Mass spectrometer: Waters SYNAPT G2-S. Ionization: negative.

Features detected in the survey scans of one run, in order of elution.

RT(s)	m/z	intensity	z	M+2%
225	270.061	5.7e2	-	-
226	431.189	9.9e2	1	-
226	213.112	7.6e2	-	-
226	479.106	4.8e2	-	-
226	385.149	3.8e2	-	-
226	443.190	3.6e2	-	-
226	299.149	2.8e2	-	-
227	625.135	3.4e3	1	18
227	355.101	2.1e3	-	-
227	344.116	1.2e3	-	-
227	509.035	8.8e2	1	-
227	425.178	4.6e2	-	-
227	189.128	2.8e2	-	-
228	336.147	2.2e3	1	-
228	271.061	1.5e3	-	-
228	171.103	1.1e3	-	-
228	130.067	7.3e2	-	-
228	457.203	6.2e2	-	-
228	287.185	4.1e2	-	-
228	442.086	3.9e2	-	-
228	545.056	3.1e2	-	-
228	313.164	2.7e2	-	-
229	379.210	3.1e3	1	-
229	193.036	1.3e3	-	-
229	547.140	6.1e2	1	-
229	269.139	5.7e2	-	-
229	271.118	5.2e2	-	-
229	227.129	5.1e2	-	-
229	303.135	4.5e2	-	-
229	285.170	3.9e2	-	-
229	367.209	3.3e2	-	-
229	352.048	2.9e2	-	-
229	489.137	2.4e2	-	-
230	658.150	1.6e3	-	-
230	307.132	9.2e2	-	-
230	455.072	8.3e2	1	-
230	879.204	6.9e2	-	-
230	553.029	5.2e2	-	-
230	475.075	3.3e2	-	-
230	569.052	2.9e2	-	-
230	523.095	2.5e2	-	-
231	1056.292	3.2e3	-	-
231	517.040	3.1e3	1	-
231	873.192	3.0e3	1	-
231	241.087	2.8e3	-	-
231	636.170	2.6e3	1	-
231	501.068	1.9e3	1	-
231	242.139	1.8e3	1	-
231	365.016	1.6e3	-	-
231	399.107	1.4e3	-	-
231	888.148	1.2e3	-	-
231	355.117	1.2e3	-	-
231	889.154	1.1e3	-	-
231	686.185	8.1e2	-	-
231	191.019	7.8e2	-	-
231	121.029	7.0e2	-	-
231	516.033	7.0e2	-	-
231	135.045	6.6e2	-	-
231	111.009	6.1e2	-	-
231	381.011	5.6e2	-	-
231	266.106	4.6e2	-	-
231	367.018	2.3e2	-	-
233	851.232	3.4e3	-	-
233	807.337	1.2e3	1	-
233	243.122	1.0e3	-	-
233	553.036	6.3e2	-	-
233	303.217	6.1e2	-	-
233	447.152	5.4e2	-	-
233	531.079	5.0e2	-	-
233	627.122	4.3e2	-	-
233	829.318	4.1e2	-	-
233	119.050	3.9e2	-	-
233	819.294	3.1e2	-	-
233	529.057	3.0e2	-	-
233	639.152	2.4e2	-	-
234	380.173	2.4e3	1	-
234	245.139	2.2e3	1	-
234	801.290	1.3e3	1	-
234	346.131	9.7e2	-	-
234	107.050	8.6e2	-	-
234	549.251	8.0e2	-	-
234	189.003	5.0e2	-	-
234	405.175	3.6e2	-	-
234	152.003	2.4e2	-	-
235	401.179	3.0e3	1	-
235	193.035	2.7e3	-	-
235	387.200	1.3e3	-	-
235	194.082	8.9e2	-	-
235	201.112	5.3e2	-	-
235	264.122	4.8e2	-	-
235	319.138	3.7e2	-	-
235	323.057	3.7e2	-	-
235	303.053	2.8e2	-	-
235	309.129	2.2e2	-	-
236	322.126	2.3e3	1	-
236	241.143	1.2e3	-	-
236	451.154	9.0e2	-	-
236	354.063	8.3e2	-	-
236	287.149	6.8e2	-	-
237	285.181	2.6e3	-	-
237	374.087	1.2e3	-	-
237	197.082	7.4e2	-	-
237	526.229	6.3e2	1	-
237	359.123	5.5e2	-	-
237	384.095	4.2e2	-	-
237	607.125	2.7e2	-	-
237	160.041	2.4e2	-	-
237	313.164	2.4e2	-	-
237	345.155	2.2e2	-	-
238	403.194	7.4e2	1	-
238	647.117	6.4e2	-	-
238	145.014	3.3e2	-	-
238	345.116	2.4e2	-	-
239	282.133	3.2e3	-	-
239	505.094	2.2e3	1	7
239	251.128	1.5e3	-	-
239	347.133	7.2e2	-	-
239	199.098	7.2e2	-	-
239	337.037	7.1e2	-	-
239	349.148	4.4e2	-	-
239	273.133	3.7e2	-	-
239	329.066	3.3e2	-	-
240	418.205	1.9e3	-	-
240	591.166	1.7e3	-	-
240	349.184	8.8e2	-	-
240	503.115	5.3e2	-	-
240	361.148	5.0e2	-	-
240	283.154	4.5e2	-	-
240	315.190	4.1e2	-	-
240	273.074	2.8e2	-	-
240	598.118	2.4e2	-	-
241	347.169	1.5e3	-	-
241	475.084	9.6e2	-	-
241	270.134	9.3e2	-	-
241	188.010	8.6e2	-	-
241	431.098	5.9e2	-	-
241	247.155	5.2e2	-	-
241	536.179	4.3e2	-	-
241	173.082	4.0e2	-	-
241	322.013	3.8e2	-	-
241	261.005	2.8e2	-	-
241	429.214	2.8e2	-	-
242	185.118	3.3e3	1	-
242	266.139	1.0e3	-	-
242	536.173	7.1e2	-	-
242	286.166	5.9e2	-	-
242	593.181	5.2e2	-	-
242	215.129	3.8e2	-	-
242	285.169	3.7e2	-	-
242	393.063	2.5e2	-	-
242	162.023	2.5e2	-	-
242	167.107	2.4e2	-	-
242	299.149	2.3e2	-	-
244	465.194	2.8e3	-	-
244	373.147	2.6e3	-	-
244	361.184	2.1e3	-	-
244	348.146	1.9e3	-	-
244	287.184	1.2e3	-	-
244	306.134	4.6e2	-	-
244	316.118	3.6e2	-	-
245	170.082	3.6e3	-	-
245	169.087	3.0e3	-	-
245	321.009	2.6e3	-	-
245	435.127	1.6e3	1	-
245	413.146	1.3e3	-	-
245	271.049	1.3e3	-	-
245	323.009	1.2e3	-	-
245	225.053	1.1e3	-	-
245	307.045	1.0e3	-	-
245	123.081	9.5e2	-	-
245	406.204	7.8e2	-	-
245	329.029	7.3e2	-	-
245	461.105	7.0e2	-	-
245	255.159	6.2e2	-	-
245	319.137	6.1e2	-	-
245	427.194	6.0e2	1	-
245	287.021	5.9e2	-	-
245	411.128	4.9e2	-	-
245	428.111	4.2e2	-	-
245	229.017	3.5e2	-	-
245	277.065	3.5e2	-	-
245	429.116	3.3e2	-	-
245	397.182	3.1e2	-	-
245	337.973	2.8e2	-	-
245	545.090	2.7e2	-	-
245	272.149	2.2e2	-	-
246	143.107	9.9e2	-	-
246	385.147	7.5e2	-	-
246	344.993	6.5e2	-	-
246	357.073	5.0e2	-	-
246	355.047	3.5e2	-	-
246	582.132	3.3e2	-	-
246	518.088	3.2e2	-	-
246	266.994	2.9e2	-	-
246	285.007	2.7e2	-	-
246	433.201	2.5e2	-	-
246	317.195	2.4e2	-	-
247	461.070	3.6e3	1	-
247	195.113	3.5e3	1	-
247	551.206	2.8e3	1	-
